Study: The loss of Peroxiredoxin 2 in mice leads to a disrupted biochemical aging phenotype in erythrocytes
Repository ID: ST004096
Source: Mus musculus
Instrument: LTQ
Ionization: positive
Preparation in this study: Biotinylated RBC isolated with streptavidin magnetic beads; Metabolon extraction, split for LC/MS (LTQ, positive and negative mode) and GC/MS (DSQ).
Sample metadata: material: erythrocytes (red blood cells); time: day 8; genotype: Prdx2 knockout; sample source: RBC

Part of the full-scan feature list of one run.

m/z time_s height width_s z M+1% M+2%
411.2 8 1.0e4 10 - - -
394.5 13 4.1e4 7 - - -
411.5 23 1.1e4 22 - - -
410.9 24 6.9e3 6 - - -
370.3 26 7.6e3 14 - - -
106.1 32 1.5e4 4 - - -
132.3 32 9.9e3 4 - - -
164.9 32 4.4e4 4 - - -
150.2 32 3.1e4 4 - - -
179.0 32 1.7e4 7 - - -
162.1 32 9.3e3 4 - - -
119.0 33 5.2e4 4 - - -
234.1 33 3.7e4 4 - - -
139.0 33 3.2e4 4 - - -
149.0 33 3.0e4 4 - - -
136.3 33 2.5e4 9 - - -
278.3 33 7.6e3 7 - - -
137.0 33 4.9e4 9 - - -
120.1 33 1.1e4 4 - - -
104.4 33 9.6e3 4 - - -
138.1 34 1.5e4 4 - - -
257.1 34 7.2e3 4 - - -
235.1 34 8.7e3 8 - - -
146.2 35 6.3e4 5 - - -
335.1 35 6.7e3 4 - - -
239.1 35 1.6e4 4 - - -
141.2 35 1.4e4 10 - - -
356.8 35 1.2e4 2 - - -
289.0 35 1.1e4 2 - - -
305.0 35 1.1e4 2 - - -
273.1 35 1.0e4 2 - - -
584.7 35 7.9e3 3 - - -
373.0 35 7.8e3 5 - - -
340.9 35 6.9e3 2 - - -
298.2 35 4.5e4 5 - - -
173.1 35 3.5e4 11 - - -
255.1 35 1.4e4 9 - - -
508.7 35 8.5e3 2 - - -
566.7 36 1.1e4 4 - - -
582.7 36 3.8e4 5 - - -
192.1 36 2.2e4 5 - - -
195.1 36 1.9e4 9 - - -
244.1 36 1.3e4 5 - - -
351.1 36 8.7e3 3 - - -
667.6 36 8.0e3 4 - - -
177.1 36 4.1e4 4 - - -
223.1 36 2.4e4 10 - - -
327.9 36 2.3e4 4 - - -
902.4 36 2.2e4 3 - - -
380.9 36 9.8e3 5 - - -
296.0 36 9.2e3 6 - - -
803.5 36 6.7e3 5 - - -
417.3 37 6.8e4 6 - - -
152.2 37 6.6e4 6 - - -
430.8 37 2.2e4 5 - - -
886.5 37 2.2e4 3 - - -
411.7 37 1.9e4 3 - - -
154.2 37 1.4e4 5 - - -
634.7 37 8.8e3 5 - - -
938.4 37 7.6e3 3 - - -
413.6 37 7.3e3 3 - - -
633.7 37 7.0e3 4 - - -
750.5 37 6.5e4 3 - - -
851.8 37 3.1e4 3 - - -
433.2 37 3.0e4 5 1 27 -
245.0 37 2.8e4 5 - - -
868.4 37 2.6e4 3 - - -
374.7 37 2.6e4 2 - - -
684.5 37 2.3e4 3 1 29 19
882.4 37 2.2e4 2 - - -
920.4 37 1.3e4 2 - - -
951.6 37 1.2e4 2 1 86 -
376.5 37 8.3e3 6 - - -
850.5 38 6.5e4 2 - - -
782.4 38 6.4e4 3 1 35 -
328.8 38 5.5e4 4 - - -
866.3 38 4.3e4 3 1 46 -
732.5 38 3.8e4 3 1 51 -
650.6 38 3.7e4 3 - - -
594.5 38 3.5e4 3 - - -
734.6 38 3.4e4 4 - - -
768.6 38 3.0e4 3 - - -
596.5 38 2.3e4 2 1 41 -
802.6 38 2.0e4 3 - - -
526.6 38 1.9e4 3 - - -
825.5 38 1.7e4 2 1 82 -
842.6 38 1.6e4 3 - - -
707.6 38 1.5e4 2 1 27 -
792.7 38 1.5e4 2 - - -
877.6 38 1.5e4 3 - - -
746.5 38 1.3e4 3 - - -
858.6 38 1.3e4 2 - - -
876.6 38 1.2e4 2 - - -
606.6 38 1.1e4 3 1 60 -
346.2 38 1.1e4 6 - - -
689.5 38 9.4e3 3 - - -
554.7 38 9.0e3 3 - - -
694.5 38 6.9e3 2 - - -
290.8 38 7.1e4 3 - - -
510.6 38 6.7e4 4 1 11 -
